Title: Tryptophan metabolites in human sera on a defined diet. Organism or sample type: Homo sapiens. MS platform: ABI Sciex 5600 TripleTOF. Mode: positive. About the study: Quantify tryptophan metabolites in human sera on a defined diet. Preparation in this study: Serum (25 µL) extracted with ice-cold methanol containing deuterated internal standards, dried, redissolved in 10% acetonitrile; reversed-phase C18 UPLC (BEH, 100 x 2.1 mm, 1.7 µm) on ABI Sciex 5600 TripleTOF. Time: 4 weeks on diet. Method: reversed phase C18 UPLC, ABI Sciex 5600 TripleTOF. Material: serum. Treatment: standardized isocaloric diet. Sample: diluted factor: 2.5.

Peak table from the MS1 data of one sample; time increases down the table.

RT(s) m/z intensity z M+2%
439 222.172 1.1e2 - -
439 121.039 8.7e1 - -
439 95.058 8.4e1 - -
439 109.037 7.5e1 - -
439 132.015 7.5e1 - -
439 184.905 5.9e1 - -
442 271.186 7.6e2 1 -
442 253.173 3.0e2 - -
442 210.135 8.3e1 - -
442 83.946 6.0e1 - -
444 311.183 5.9e2 - -
444 269.168 2.9e2 - -
444 133.041 7.0e1 - -
444 200.149 6.9e1 - -
444 183.157 6.2e1 - -
446 155.123 7.5e2 - -
446 151.091 7.2e2 - -
446 111.090 6.7e2 - -
446 123.092 6.7e2 - -
446 230.127 3.2e2 - -
446 81.076 3.1e2 - -
446 79.060 3.1e2 - -
446 139.088 2.8e2 - -
446 91.061 2.7e2 - -
446 93.077 2.7e2 - -
451 179.125 2.7e2 - -
451 151.126 2.5e2 - -
451 237.137 2.3e2 - -
451 123.128 2.2e2 - -
451 133.114 1.5e2 - -
451 113.044 1.3e2 - -
451 355.151 1.2e2 - -
451 143.048 1.1e2 - -
451 207.123 9.6e1 - -
451 85.071 8.5e1 - -
451 305.193 8.2e1 - -
451 90.954 7.4e1 - -
456 300.180 8.0e2 - -
456 169.139 7.8e2 - -
456 310.238 7.0e2 - -
456 242.166 6.4e2 - -
456 80.055 4.5e2 - -
456 158.134 3.9e2 - -
456 97.972 3.5e2 - -
456 435.312 2.9e2 - -
456 413.321 1.9e2 - -
456 84.003 1.8e2 - -
456 132.078 1.0e2 - -
456 261.179 8.0e1 - -
456 171.098 8.0e1 - -
456 112.087 7.4e1 - -
456 68.998 5.4e1 - -
458 223.157 3.4e2 - -
458 193.142 1.6e2 - -
458 172.995 1.5e2 - -
458 226.167 1.3e2 - -
458 150.142 1.2e2 - -
458 160.113 9.5e1 - -
458 225.282 8.7e1 - -
460 151.090 7.5e2 - -
460 95.093 6.1e2 - -
460 141.104 5.8e2 - -
460 105.079 3.6e2 - -
460 53.017 3.1e2 - -
460 55.012 3.0e2 - -
460 87.950 9.9e1 - -
460 355.113 8.0e1 - -
460 132.113 5.2e1 - -
462 137.109 3.7e2 - -
462 131.980 2.7e2 - -
462 156.120 2.4e2 - -
462 163.092 1.9e2 - -
462 235.195 1.3e2 - -
462 102.100 1.3e2 - -
462 185.113 8.8e1 - -
465 69.998 2.6e2 - -
465 69.050 1.9e2 - -
465 371.360 1.7e2 - -
465 339.281 1.6e2 - -
465 70.996 1.1e2 - -
465 85.001 7.7e1 - -
465 102.962 7.6e1 - -
465 79.005 6.3e1 - -
465 56.015 5.0e1 - -
467 263.155 6.4e2 - -
467 126.976 6.1e2 - -
467 127.052 5.6e2 - -
467 118.097 4.6e2 - -
467 301.180 4.4e2 - -
467 140.002 4.4e2 - -
467 262.889 3.2e2 - -
467 220.135 3.2e2 - -
467 156.981 3.0e2 - -
467 203.075 2.8e2 - -
467 130.062 2.8e2 - -
467 117.970 2.6e2 - -
467 369.397 2.5e2 - -
467 172.150 2.2e2 - -
467 90.514 2.2e2 - -
467 144.078 2.0e2 - -
467 102.022 2.0e2 - -
467 98.992 2.0e2 - -
467 99.051 2.0e2 - -
467 97.962 2.0e2 - -
467 225.139 2.0e2 - -
467 220.205 1.9e2 - -
467 223.161 1.7e2 - -
467 383.342 1.7e2 - -
467 200.188 1.6e2 - -
467 165.108 1.1e2 - -
467 125.976 1.1e2 - -
467 158.169 1.1e2 - -
467 218.132 1.0e2 - -
467 135.057 9.9e1 - -
467 116.984 9.8e1 - -
467 132.017 8.2e1 - -
467 113.069 6.0e1 - -
469 100.965 3.6e2 - -
469 94.973 3.5e2 - -
469 391.332 3.4e2 1 -
469 173.097 2.9e2 - -
469 72.942 2.5e2 - -
469 110.969 1.4e2 - -
469 465.505 1.0e2 - -
469 384.343 9.8e1 - -
469 268.136 8.4e1 - -
469 96.052 7.3e1 - -
469 131.130 7.0e1 - -
469 75.951 5.0e1 - -
472 335.166 7.3e2 - -
472 205.106 7.2e2 - -
472 195.143 7.1e2 - -
472 267.153 5.9e2 - -
472 208.966 5.7e2 - -
472 353.359 5.4e2 - -
472 99.978 5.4e2 - -
472 114.982 4.3e2 - -
472 108.090 3.8e2 - -
472 114.101 3.5e2 - -
472 136.125 3.4e2 - -
472 236.965 3.3e2 - -
472 235.122 3.3e2 - -
472 115.950 2.3e2 - -
472 182.980 2.0e2 - -
474 139.125 7.1e2 - -
474 279.191 1.6e2 - -
474 120.092 1.4e2 - -
474 327.114 1.1e2 - -
474 279.152 9.4e1 - -
474 255.262 9.0e1 - -
474 381.326 8.1e1 - -
474 258.126 6.7e1 - -
478 270.311 1.8e2 - -
478 191.955 1.2e2 - -
478 241.911 9.7e1 - -
478 188.092 9.5e1 - -
478 200.094 7.2e1 - -
478 165.144 4.9e1 - -
481 265.136 1.3e2 - -
481 207.160 6.0e1 - -
481 375.244 5.7e1 - -
481 393.344 5.4e1 - -
483 195.120 4.6e2 - -
483 149.074 1.1e2 - -
483 243.911 9.0e1 - -
485 109.110 2.8e2 - -
488 405.294 4.8e2 - -
488 213.134 3.8e2 - -
488 155.122 2.3e2 - -
488 209.103 2.1e2 - -
488 305.195 1.7e2 - -
488 257.207 1.6e2 - -
488 165.108 1.4e2 - -
488 235.159 1.2e2 - -
488 197.102 9.9e1 - -
488 325.203 9.5e1 - -
488 158.097 8.9e1 - -
488 101.949 7.9e1 - -
488 225.281 7.3e1 - -
488 313.071 7.0e1 - -
490 181.141 5.3e2 - -
490 163.128 4.0e2 - -
490 139.088 3.0e2 - -
490 245.164 2.5e2 - -
490 91.061 2.2e2 - -
490 151.090 1.9e2 - -
490 172.009 1.2e2 - -
490 309.169 9.0e1 - -
490 119.097 8.6e1 - -
490 186.005 7.6e1 - -
490 105.078 6.3e1 - -
490 104.078 5.3e1 - -
490 116.081 5.0e1 - -
490 79.005 4.9e1 - -
495 227.153 5.3e2 - -
495 177.109 4.9e2 - -
495 69.998 2.7e2 - -
495 128.981 1.6e2 - -
495 141.000 1.1e2 - -
495 171.167 1.1e2 - -
495 123.092 1.1e2 - -
495 79.060 1.0e2 - -
495 91.512 5.6e1 - -
495 96.052 5.2e1 - -
495 124.050 5.1e1 - -
495 72.085 4.3e1 - -
495 56.014 4.2e1 - -
497 237.139 7.4e2 - -
497 281.167 5.6e2 - -
497 136.075 5.2e2 - -
497 149.037 4.7e2 - -
497 351.343 4.4e2 - -
497 126.973 4.3e2 - -
497 335.165 4.3e2 - -
497 341.137 4.0e2 - -
497 100.965 3.8e2 - -
497 369.394 3.5e2 - -
497 194.137 3.3e2 - -
497 123.108 3.2e2 - -
497 234.116 2.9e2 - -
497 84.965 2.7e2 - -
497 449.326 2.6e2 - -
497 199.155 2.2e2 - -
497 193.108 2.2e2 - -
497 234.007 2.0e2 - -
497 355.151 2.0e2 - -
497 115.950 2.0e2 - -
497 116.983 1.9e2 - -
497 136.124 1.8e2 - -
497 270.308 1.7e2 - -
497 84.050 1.7e2 - -
497 303.921 1.7e2 - -
497 271.184 1.6e2 - -
497 201.029 1.5e2 - -
497 413.317 1.4e2 - -
497 215.115 1.0e2 - -
497 158.017 9.9e1 - -
497 195.158 9.8e1 - -
497 133.941 8.1e1 - -
499 299.175 7.8e2 - -
499 197.138 5.2e2 - -
499 94.073 9.5e1 - -
499 203.075 8.8e1 - -
499 110.017 8.8e1 - -
499 140.000 8.7e1 - -
499 90.953 8.2e1 - -
499 102.021 7.1e1 - -
499 125.998 6.2e1 - -
501 121.112 6.6e2 - -
501 157.138 6.0e2 - -
501 126.976 4.1e2 - -
501 93.078 1.6e2 - -
501 83.055 1.5e2 - -
501 129.064 1.5e2 - -
501 111.126 1.2e2 - -
501 239.152 1.0e2 - -
501 172.117 8.4e1 - -
501 108.970 8.4e1 - -
501 86.103 7.5e1 - -
501 123.128 7.1e1 - -
504 249.138 2.7e2 - -
504 221.140 1.3e2 - -
504 256.220 1.3e2 - -
504 183.121 1.1e2 - -
504 262.888 1.1e2 - -
504 263.155 9.7e1 - -
504 198.099 7.3e1 - -
508 325.287 6.4e2 - -
508 309.262 2.1e2 - -
508 332.254 1.6e2 - -
508 223.119 1.1e2 - -
508 161.028 1.0e2 - -
508 121.039 9.3e1 - -
508 225.984 8.0e1 - -
511 251.154 4.0e2 - -
511 172.150 2.9e2 - -
511 258.916 1.7e2 - -
511 181.105 1.4e2 - -
511 253.209 1.3e2 - -
511 206.112 1.3e2 - -
511 193.104 1.2e2 - -
511 154.982 1.1e2 - -
511 99.956 1.1e2 - -
511 101.971 1.0e2 - -
511 214.203 1.0e2 - -
511 235.158 9.7e1 - -
511 154.106 8.8e1 - -
511 329.235 8.2e1 - -
511 100.941 7.1e1 - -
511 144.010 6.4e1 - -
511 113.117 5.3e1 - -
513 346.112 6.5e2 - -
513 97.072 3.4e2 - -
513 69.999 2.9e2 - -
513 305.193 1.1e2 - -
513 134.084 7.1e1 - -
513 98.069 6.1e1 - -
513 111.054 5.6e1 - -
515 271.234 2.6e2 - -
518 287.220 5.8e2 - -
518 327.216 3.7e2 - -
518 100.084 8.8e1 - -
518 155.097 8.6e1 - -
518 200.097 7.4e1 - -
520 193.143 7.3e2 - -
520 143.068 6.9e2 - -
520 272.177 5.9e2 - -
520 135.092 5.8e2 - -
520 107.094 5.6e2 - -
520 143.119 5.1e2 - -
520 318.116 4.4e2 - -
520 199.106 3.5e2 - -
520 129.067 3.4e2 - -
520 83.092 3.3e2 - -
520 108.090 3.1e2 - -
520 356.305 3.1e2 - -
520 220.205 3.1e2 - -
520 81.075 3.0e2 - -
520 139.019 2.9e2 - -
520 130.097 2.5e2 - -
520 136.123 2.4e2 - -
520 314.199 1.8e2 - -
520 93.077 1.3e2 - -
520 83.946 1.0e2 - -
522 195.158 6.0e2 - -
522 375.282 2.0e2 - -
522 336.084 1.5e2 - -
524 308.221 1.1e2 - -
524 299.115 1.0e2 - -
524 384.349 8.3e1 - -
527 139.125 6.7e2 - -
527 315.171 5.0e2 - -
527 183.157 4.3e2 - -
527 121.112 2.6e2 - -
527 239.263 9.3e1 - -
527 395.253 4.8e1 - -
529 376.164 7.9e2 - -
529 253.170 5.6e2 - -
529 295.186 4.9e2 - -
529 153.106 4.6e2 - -
529 143.120 3.0e2 - -
529 271.146 2.1e2 - -
529 400.042 2.0e2 - -
529 383.340 1.0e2 - -
529 225.283 9.5e1 - -
529 56.015 5.8e1 - -
531 293.172 2.5e2 - -
531 371.359 2.0e2 - -
531 303.920 1.9e2 - -
531 159.982 1.8e2 - -
531 413.319 1.5e2 - -
531 311.183 1.4e2 - -
531 258.917 1.1e2 - -
531 127.087 9.7e1 - -
531 158.133 7.7e1 - -
534 203.071 3.4e2 - -
534 209.138 2.3e2 - -
534 156.982 2.3e2 - -
534 221.176 9.6e1 - -
534 336.169 9.3e1 - -
534 323.188 8.5e1 - -
534 329.233 8.3e1 - -
534 178.141 6.7e1 - -
536 145.944 5.4e2 - -
536 169.139 3.3e2 - -
536 239.116 3.0e2 - -
536 151.126 2.3e2 - -
536 251.192 2.3e2 - -
536 277.173 2.2e2 - -
536 300.180 2.1e2 - -
536 84.003 2.0e2 - -
536 97.962 1.7e2 - -
536 169.105 1.7e2 - -
536 144.116 1.6e2 - -
536 101.948 1.5e2 - -
536 103.964 1.4e2 - -
536 145.063 1.4e2 - -
536 393.345 1.2e2 - -
536 262.886 1.2e2 - -
536 155.018 1.2e2 - -
536 223.157 1.1e2 - -
536 98.992 1.1e2 - -
536 116.080 7.3e1 - -
536 167.126 6.6e1 - -
538 97.969 3.7e2 - -
538 177.110 8.7e1 - -
538 218.133 6.9e1 - -
538 161.113 6.1e1 - -
538 139.088 6.0e1 - -
541 181.104 2.6e2 - -
541 171.097 1.9e2 - -
541 144.010 9.7e1 - -
541 186.168 6.3e1 - -
543 172.150 3.3e2 - -
543 419.314 2.2e2 - -
543 261.158 1.8e2 - -
543 129.080 1.4e2 - -
543 85.071 1.2e2 - -
543 171.167 1.2e2 - -
543 219.124 1.1e2 - -
